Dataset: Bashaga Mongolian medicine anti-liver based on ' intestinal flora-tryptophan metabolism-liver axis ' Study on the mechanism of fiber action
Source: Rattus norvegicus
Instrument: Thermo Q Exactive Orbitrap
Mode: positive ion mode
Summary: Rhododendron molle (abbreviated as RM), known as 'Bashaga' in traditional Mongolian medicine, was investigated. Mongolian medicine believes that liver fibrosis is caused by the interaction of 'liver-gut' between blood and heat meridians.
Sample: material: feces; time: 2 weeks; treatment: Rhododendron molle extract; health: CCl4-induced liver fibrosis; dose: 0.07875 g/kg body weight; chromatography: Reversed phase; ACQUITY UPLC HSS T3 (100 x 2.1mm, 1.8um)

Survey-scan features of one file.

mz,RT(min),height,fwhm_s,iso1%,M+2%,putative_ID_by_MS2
245.2264,8.51,5.6e6,13,19,-,C18H29+
330.2638,8.51,3.8e6,9,-,-,
355.1777,8.51,2.7e6,11,22,40,
277.1799,8.62,9.9e6,9,17,-,C17H25O3+
262.1438,8.62,4.3e6,9,16,-,
409.3313,8.62,3.2e6,9,28,-,C25H45O4+
311.2580,8.62,3.1e6,11,21,9,
409.3464,8.69,9.0e6,11,30,-,C29H45O+
427.3573,8.69,5.9e6,11,31,-,C29H47O2+
425.3415,8.76,4.6e6,11,27,-,C29H45O2+
383.2945,8.80,5.9e6,6,24,-,C26H39O2+
439.3570,8.80,3.6e6,9,31,-,
386.3992,8.83,1.4e7,11,24,3,
279.2320,8.83,9.9e6,11,19,-,C18H31O2+
177.1639,8.83,6.4e6,11,13,-,
297.2425,8.83,5.6e6,11,18,-,
351.2894,8.83,2.7e6,7,-,-,C22H39O3+
379.2843,8.87,1.5e7,9,25,-,C23H39O4+
441.3365,8.87,4.9e6,11,35,-,
459.3470,8.87,4.9e6,9,35,-,
423.3259,8.87,2.8e6,11,30,-,C29H43O2+
409.3314,8.87,2.8e6,9,21,-,C25H45O4+
214.2166,8.91,3.1e6,9,-,-,C13H28NO+
281.2476,8.94,5.0e6,13,18,-,
312.3261,8.94,3.9e6,26,23,-,
434.2936,8.98,4.1e6,9,21,-,
149.0235,9.05,3.1e7,11,9,-,
279.1592,9.05,5.1e6,11,17,-,
205.0860,9.05,4.0e6,9,12,-,C12H13O3+
283.2632,9.09,6.2e7,9,20,-,
265.2526,9.09,4.7e7,9,20,-,C18H34O2 [M+H-H2O]+
247.2421,9.09,1.4e7,9,16,-,C18H31+
340.3938,9.09,4.6e6,24,25,-,C23H50N+
344.2796,9.09,4.0e6,11,21,-,C19H38NO4+
487.3759,9.12,2.7e6,11,27,-,
359.2943,9.16,4.1e7,9,25,3,C24H39O2+
341.2840,9.16,7.7e6,9,24,-,C24H37O+
483.3448,9.16,5.1e6,11,38,-,
400.4150,9.19,1.2e7,11,27,4,
441.3365,9.19,8.4e6,9,26,-,C29H45O3+
482.3240,9.27,4.3e6,9,25,-,
265.2525,9.30,1.2e8,8,19,1,C18H34O2 [M+H-H2O]+
283.2631,9.30,1.2e8,8,20,2,
247.2420,9.30,2.8e7,8,19,-,C18H31+
398.2198,9.30,9.8e6,8,22,35,
199.1694,9.30,4.5e6,8,-,-,
213.1849,9.30,4.4e6,8,15,-,C13H25O2+
430.3319,9.30,4.2e6,8,26,-,
195.1745,9.30,4.2e6,8,-,-,
439.2463,9.30,3.9e6,8,24,39,
181.1587,9.30,3.8e6,8,-,-,
470.3236,9.30,3.6e6,8,-,-,
185.1537,9.30,3.6e6,8,-,-,
227.2005,9.30,3.5e6,8,17,-,
209.1900,9.30,3.5e6,8,-,-,
149.1326,9.30,3.4e6,8,-,-,
167.1431,9.30,3.4e6,8,-,-,
163.1482,9.30,3.4e6,8,12,-,
467.3126,9.30,3.3e6,11,27,-,
153.1275,9.30,3.3e6,8,-,-,
466.3054,9.30,3.3e6,8,-,-,
345.2373,9.30,3.2e6,8,-,-,
171.1380,9.30,3.0e6,8,-,-,
135.1169,9.30,2.9e6,8,13,-,
157.1224,9.30,2.8e6,8,-,-,
396.2194,9.30,2.7e6,8,21,-,
191.1794,9.30,2.6e6,13,18,-,
436.3396,9.34,9.0e6,8,41,9,
396.3471,9.34,7.9e6,8,27,-,C24H46NO3+
414.3577,9.34,2.9e6,13,-,-,
429.3185,9.37,3.5e6,11,-,-,
427.3570,9.41,4.8e7,11,32,4,C29H47O2+
409.3464,9.41,4.2e7,11,29,4,C29H45O+
425.3413,9.41,1.8e7,11,31,-,
177.1639,9.41,8.4e6,11,15,-,
407.3308,9.41,6.8e6,8,27,-,
324.2896,9.44,1.6e7,8,20,-,
112.0183,9.44,6.4e6,102,-,-,
391.3358,9.44,5.9e6,11,29,-,
441.3726,9.44,5.3e6,11,30,-,
423.3621,9.44,3.5e6,11,-,-,
394.3021,9.44,2.9e6,11,12,-,
607.4542,9.44,2.9e6,6,-,-,
365.3051,9.48,9.3e6,8,25,-,C23H41O3+
414.4304,9.55,2.4e7,11,28,4,
371.2945,9.58,1.0e7,6,24,-,C25H39O2+
112.0183,9.58,6.1e6,9,-,-,
424.3268,9.58,3.3e6,11,15,-,
299.2580,9.62,9.9e7,9,20,2,
281.2474,9.62,2.8e7,9,20,-,C18H33O2+
253.2525,9.62,2.5e7,9,19,-,C17H33O+
263.2369,9.62,1.8e7,9,20,-,
245.2263,9.62,7.1e6,9,18,-,C18H29+
396.2042,9.62,5.7e6,9,19,36,
321.2400,9.62,4.4e6,9,21,-,
359.2944,9.62,2.9e6,9,-,-,C24H39O2+
343.2216,9.62,2.8e6,9,-,-,
524.3710,9.65,8.1e6,11,29,5,LPC 18:0; C26H54NO7P [M+H]+
368.4249,9.69,5.2e7,21,26,3,
411.3257,9.69,3.2e6,9,29,-,
455.3342,9.73,8.1e6,11,25,-,
776.5723,9.73,2.7e6,11,41,-,C38H82NO14+
441.3726,9.80,3.9e7,9,33,5,
423.3619,9.80,2.5e7,9,31,6,
688.5197,9.83,4.4e6,11,41,-,
644.4938,9.87,4.9e6,11,34,-,
255.2318,9.87,4.5e6,9,-,-,C16H31O2+
469.3290,9.87,3.9e6,9,30,-,
429.3362,9.87,3.6e6,9,30,-,
287.2580,9.87,3.1e6,9,-,-,C17H35O3+
269.2475,9.90,1.3e7,9,16,-,
237.2213,9.90,7.0e6,9,15,-,
219.2108,9.90,3.6e6,9,14,-,C16H27+
112.0183,9.94,7.5e6,21,-,-,
600.4677,9.94,4.9e6,9,31,-,C30H62O10 [M+NH4]+
568.4273,9.94,3.7e6,19,44,12,
556.4418,9.98,4.9e6,11,30,-,
407.3155,10.01,9.4e6,9,-,-,C25H43O4+
512.4158,10.01,3.9e6,13,28,6,
437.3625,10.05,2.9e6,21,-,-,C27H49O4+
300.2898,10.08,2.9e7,9,18,-,
263.2370,10.08,8.5e6,9,-,-,C18H31O+
337.2737,10.08,7.6e6,9,20,-,
355.2843,10.08,7.4e6,9,-,-,
379.3208,10.08,5.6e6,6,-,-,C24H43O3+
424.3635,10.08,5.4e6,11,20,-,
468.3898,10.08,4.9e6,11,26,-,
429.3190,10.08,4.0e6,11,22,-,
245.2263,10.08,3.0e6,9,-,-,
417.2433,10.08,2.7e6,26,61,-,
341.2663,10.12,4.3e6,11,-,-,
363.3106,10.12,4.2e6,9,-,-,
319.2843,10.12,4.0e6,11,21,-,Triethylene Glycol Monododecyl Ether; C18H38O4 [M+H]+
385.2925,10.12,3.9e6,9,18,-,
506.3929,10.23,1.8e7,9,29,-,
484.4110,10.23,1.2e7,9,27,-,
433.3401,10.23,1.1e7,9,25,6,
439.3573,10.23,7.9e6,9,31,-,
411.3582,10.23,7.1e6,11,26,-,
482.3688,10.23,4.0e6,11,-,-,
279.2318,10.23,3.1e6,11,20,-,C18H31O2+
425.3414,10.26,3.2e6,9,38,-,
313.2736,10.30,1.2e7,15,23,-,
281.2475,10.30,8.8e6,9,21,-,
438.3426,10.30,3.7e6,11,-,-,
342.3002,10.30,3.6e6,11,19,-,C20H40NO3+
331.2242,10.30,3.0e6,13,-,-,
267.2682,10.30,2.8e6,9,-,-,C18H35O+
309.2423,10.33,3.7e6,13,20,-,
464.2899,10.37,5.2e6,6,31,-,
111.5223,10.37,4.1e6,58,-,-,
446.2643,10.37,3.8e6,21,55,-,
394.3164,10.37,3.0e6,11,-,-,
385.3465,10.37,2.8e6,9,28,-,
370.3550,10.41,4.3e6,36,-,-,
497.3603,10.41,4.2e6,11,38,-,
326.3053,10.44,2.3e7,9,21,-,
455.3499,10.44,2.9e6,11,-,-,
295.2632,10.48,1.2e7,11,22,-,
154.9903,10.48,9.0e6,51,4,33,
263.2369,10.48,8.4e6,19,17,-,
245.2263,10.48,2.9e6,21,-,-,C18H29+
380.3159,10.48,2.8e6,6,-,-,C23H42NO3+
139.9880,10.51,3.3e7,60,4,40,
369.3516,10.51,1.5e7,36,-,-,C27H45+
181.0145,10.51,6.7e6,62,8,39,
113.0171,10.51,2.8e6,49,-,-,
112.0183,10.55,1.9e7,54,-,-,
131.5336,10.55,9.4e6,58,-,-,
427.3572,10.58,4.3e6,9,26,-,C29H47O2+
409.3456,10.58,4.1e6,11,30,-,
132.5314,10.58,4.0e6,56,-,-,
207.0175,10.58,3.2e6,54,10,41,
111.0206,10.62,4.8e7,54,-,-,
375.3256,10.62,2.5e7,9,25,-,
433.3402,10.62,1.0e7,9,26,-,
393.3360,10.62,9.4e6,9,32,-,
411.3581,10.62,6.7e6,9,26,-,C24H47N2O3+
481.3654,10.62,6.2e6,32,-,-,
453.3188,10.62,5.1e6,9,18,-,
390.3001,10.62,4.6e6,9,-,-,Phe-C15:0; C24H39NO3 [M+H]+
256.2635,10.66,7.4e6,11,23,-,C16H34NO+
356.3158,10.69,5.4e6,11,24,-,C21H42NO3+
311.2579,10.73,5.8e6,8,18,-,
448.2946,10.73,5.4e6,11,25,-,
333.2399,10.73,4.8e6,11,18,-,
409.3098,10.73,3.3e6,11,26,-,C28H41O2+
279.2319,10.73,3.1e6,11,-,-,
589.4104,10.73,3.0e6,13,53,-,
338.3416,10.73,2.9e6,15,23,-,C22H43NO [M+H]+
313.2735,10.73,2.7e6,8,-,-,
110.0205,10.76,2.9e7,34,-,-,
423.3620,10.76,2.8e7,9,32,5,
567.4005,10.76,7.8e6,11,35,-,
441.3727,10.76,6.3e6,9,28,-,
428.3159,10.76,3.9e6,9,46,-,FA 18:2 amide of phenylalanine; C27H41NO3 [M+H]+
110.5222,10.76,3.0e6,11,-,-,
182.9853,10.80,3.7e6,49,-,-,
547.8624,10.80,2.9e6,24,56,-,
394.3314,10.83,7.8e6,6,25,-,
